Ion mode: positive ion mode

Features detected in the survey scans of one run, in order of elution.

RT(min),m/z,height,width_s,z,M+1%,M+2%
3.44,158.004,3.6e1,22,-,-,-
3.48,110.023,1.6e1,9,-,-,-
3.48,154.995,1.0e1,4,-,-,-
3.48,130.010,1.6e1,5,-,-,-
3.48,169.982,9.1e0,4,-,-,-
3.50,344.161,1.0e1,5,-,-,-
3.50,155.002,9.1e0,4,-,-,-
3.51,115.972,1.1e1,4,-,-,-
3.52,158.002,2.5e1,4,-,-,-
3.53,727.115,1.6e1,3,-,-,-
3.53,112.021,9.8e0,5,-,-,-
3.54,111.988,1.7e1,4,-,-,-
3.55,334.025,3.0e1,3,-,-,-
3.55,117.094,2.6e1,3,-,-,-
3.55,127.080,2.1e1,4,-,-,-
3.55,145.930,8.1e0,7,-,-,-
3.55,117.944,7.2e0,3,-,-,-
3.57,102.016,1.4e1,6,-,-,-
3.57,130.012,1.3e1,4,-,-,-
3.59,182.988,9.0e0,5,-,-,-
3.59,614.107,2.7e1,5,-,-,-
3.60,607.568,5.5e1,3,-,-,-
3.60,583.324,2.7e1,4,-,-,-
3.60,147.049,1.3e1,7,-,-,-
3.60,116.978,7.1e0,3,-,-,-
3.60,607.070,7.1e0,4,-,-,-
3.61,634.022,4.7e1,4,-,-,-
3.61,597.106,3.0e1,5,-,-,-
3.61,318.024,1.6e1,4,-,-,-
3.61,461.080,1.0e1,4,-,-,-
3.63,495.270,5.7e1,4,-,-,-
3.64,130.970,5.1e1,27,-,-,-
3.64,565.100,1.0e1,4,-,-,-
3.65,112.957,7.5e0,4,-,-,-
3.66,130.010,1.6e1,6,-,-,-
3.66,112.021,1.2e1,4,-,-,-
3.68,158.006,3.7e1,20,-,-,-
3.68,293.105,2.3e1,3,-,-,-
3.68,145.937,1.3e1,3,-,-,-
3.68,115.969,1.1e1,7,-,-,-
3.69,171.996,1.1e1,3,-,-,-
3.70,402.152,1.0e1,4,-,-,-
3.71,203.967,9.1e0,3,-,-,-
3.72,744.156,2.2e1,3,-,-,-
3.72,117.941,8.4e0,4,-,-,-
3.73,117.963,6.6e0,5,-,-,-
3.75,110.024,1.2e1,7,-,-,-
3.75,141.962,4.4e1,37,-,-,-
3.76,111.024,3.3e1,20,-,-,-
3.76,112.961,7.2e0,5,-,-,-
3.77,114.975,7.1e0,6,-,-,-
3.79,461.084,2.2e1,4,-,-,-
3.79,102.018,1.8e1,8,-,-,-
3.79,1212.115,1.6e1,3,-,-,-
3.79,679.022,8.1e0,4,-,-,-
3.80,1796.170,3.0e1,3,-,-,-
3.80,619.051,2.3e1,3,-,-,-
3.80,651.043,1.7e1,3,-,-,-
3.80,629.099,1.6e1,5,-,-,-
3.81,318.020,2.7e1,5,-,-,-
3.81,724.011,2.6e1,3,-,-,-
3.81,1765.248,1.8e1,4,-,-,-
3.81,341.130,1.2e1,5,-,-,-
3.81,590.064,7.7e0,5,-,-,-
3.82,339.046,1.5e1,4,-,-,-
3.83,112.019,9.1e0,3,-,-,-
3.85,111.021,2.7e1,7,-,-,-
3.85,111.987,1.2e1,4,-,-,-
3.86,128.955,4.7e1,13,-,-,-
3.86,409.167,3.4e1,3,-,-,-
3.86,110.017,1.2e1,3,-,-,-
3.86,610.081,9.1e0,4,-,-,-
3.87,600.067,4.4e1,3,2,60,-
3.88,592.079,4.5e1,3,-,-,-
3.88,445.085,2.1e1,4,-,-,-
3.89,618.026,4.4e1,2,-,-,-
3.89,549.122,1.0e1,4,-,-,-
3.91,723.025,2.6e1,4,-,-,-
3.91,130.014,1.0e1,4,-,-,-
3.92,209.151,5.0e1,3,-,-,-
3.92,385.102,4.0e1,2,-,-,-
3.92,667.052,3.2e1,5,-,-,-
3.92,627.124,4.3e1,4,-,-,-
3.92,613.629,4.1e1,3,-,-,-
3.92,644.101,3.7e1,3,-,-,-
3.94,649.061,2.5e1,3,-,-,-
3.95,757.143,2.8e1,5,-,-,-
3.95,171.992,9.9e0,3,-,-,-
3.97,186.959,4.2e1,3,-,-,-
3.97,112.962,8.3e0,4,-,-,-
3.97,640.239,2.9e1,3,-,-,-
3.98,141.963,4.3e1,12,-,-,-
4.00,139.029,7.1e0,5,-,-,-
4.01,169.977,1.6e1,4,-,-,-
4.01,111.988,1.5e1,7,-,-,-
4.01,100.512,8.1e0,7,-,-,-
4.02,115.971,1.2e1,7,-,-,-
4.02,112.019,1.1e1,12,-,-,-
4.03,130.012,1.1e1,6,-,-,-
4.03,272.107,3.4e1,3,-,-,-
4.03,171.989,8.4e0,5,-,-,-
4.05,1185.099,4.2e1,3,-,-,-
4.05,603.075,3.6e1,4,-,-,-
4.05,331.038,1.6e1,2,-,-,-
4.06,1151.198,5.7e1,3,-,-,-
4.06,570.665,1.9e1,4,-,-,-
4.06,1168.151,1.3e1,3,-,-,-
4.07,958.064,4.8e1,3,-,-,-
4.07,620.042,2.3e1,4,-,-,-
4.07,925.117,1.2e1,5,-,-,-
4.09,1406.049,2.1e1,4,-,-,-
4.13,141.964,3.5e1,5,-,-,-
4.13,471.062,2.4e1,3,-,-,-
4.14,757.132,2.1e1,5,-,-,-
4.14,110.026,1.2e1,5,-,-,-
4.14,774.134,1.6e1,4,-,-,-
4.14,112.016,1.0e1,5,-,-,-
4.15,592.571,4.1e1,3,2,86,-
4.15,310.026,2.4e1,6,-,-,-
4.15,1153.206,1.8e1,4,-,-,-
4.15,900.575,1.8e1,4,-,-,-
4.15,620.018,1.8e1,4,-,-,-
4.15,580.113,1.2e1,3,-,-,-
4.15,691.934,1.1e1,4,-,-,-
4.15,653.134,9.1e0,4,-,-,-
4.15,571.022,8.0e0,3,-,-,-
4.16,1185.113,2.4e1,4,-,-,-
4.16,549.133,1.9e1,3,-,-,-
4.16,667.037,1.6e1,3,-,-,-
4.16,619.527,7.1e0,3,-,-,-
4.17,664.022,4.9e1,5,-,-,-
4.17,1151.192,3.8e1,3,-,-,-
4.17,499.095,8.1e0,6,-,-,-
4.18,588.104,2.7e1,5,-,-,-
4.18,111.989,1.7e1,8,-,-,-
4.19,582.101,6.6e0,3,-,-,-
4.20,111.021,2.4e1,5,-,-,-
4.20,665.210,1.2e1,4,-,-,-
4.20,389.144,1.1e1,5,-,-,-
4.21,186.961,3.0e1,8,-,-,-
4.21,484.197,2.0e1,3,-,-,-
4.21,607.075,1.1e1,2,-,-,-
4.23,757.172,2.7e1,5,-,-,-
4.23,177.049,1.7e1,4,-,-,-
4.24,158.005,3.5e1,43,-,-,-
4.24,612.122,1.7e1,4,-,-,-
4.24,156.967,1.1e1,5,-,-,-
4.24,139.990,7.8e0,10,-,-,-
4.25,452.200,1.5e1,4,-,-,-
4.25,110.021,1.3e1,15,-,-,-
4.25,111.984,1.4e1,3,-,-,-
4.29,1244.136,5.0e1,3,-,-,-
4.29,651.038,4.2e1,2,-,-,-
4.29,1213.172,3.4e1,3,-,-,-
4.29,618.112,2.3e1,4,-,-,-
4.29,540.548,1.1e1,2,-,-,-
4.30,325.027,2.5e1,4,-,-,-
4.30,450.191,2.3e1,4,-,-,-
4.30,633.078,2.3e1,5,-,-,-
4.30,637.218,1.3e1,3,-,-,-
4.30,536.202,2.9e1,3,-,-,-
4.32,577.116,2.7e1,3,-,-,-
4.32,130.011,1.6e1,12,-,-,-
4.32,171.987,8.4e0,4,-,-,-
4.34,535.117,2.7e1,4,-,-,-
4.35,186.955,3.4e1,5,-,-,-
4.35,738.099,1.6e1,3,-,-,-
4.35,159.965,1.1e1,10,-,-,-
4.36,741.151,3.4e1,3,-,-,-
4.36,612.119,1.5e1,5,-,-,-
4.38,779.118,5.3e1,3,-,-,-
4.38,197.081,3.6e1,3,-,-,-
4.38,536.203,2.3e1,3,-,-,-
4.38,156.967,8.1e0,5,-,-,-
4.39,105.037,3.4e1,3,-,-,-
4.40,566.120,4.0e1,5,-,-,-
4.40,759.416,2.5e1,4,-,-,-
4.41,801.114,5.3e1,3,-,-,-
4.41,803.135,1.7e1,3,-,-,-
4.41,624.322,1.7e1,5,-,-,-
4.41,112.015,1.1e1,3,-,-,-
4.42,841.059,4.8e1,4,1,47,-
4.42,664.044,2.7e1,3,-,-,-
4.42,768.022,1.2e1,4,-,-,-
4.43,785.144,3.1e1,5,-,-,-
4.44,111.986,1.8e1,10,-,-,-
4.44,567.116,7.1e0,4,-,-,-
4.46,597.137,1.5e1,3,-,-,-
4.46,114.978,1.2e1,6,-,-,-
4.46,186.955,2.9e1,6,-,-,-
4.46,112.019,1.5e1,6,-,-,-
4.46,100.513,1.3e1,11,-,-,-
4.46,143.956,8.1e0,4,-,-,-
4.47,611.116,4.9e1,6,-,-,-
4.47,593.107,3.5e1,4,-,-,-
4.47,235.175,1.6e1,3,-,-,-
4.48,737.033,3.6e1,6,-,-,-
4.49,141.962,4.3e1,26,-,-,-
4.49,497.190,1.1e1,4,-,-,-
4.50,789.149,1.2e1,4,-,-,-
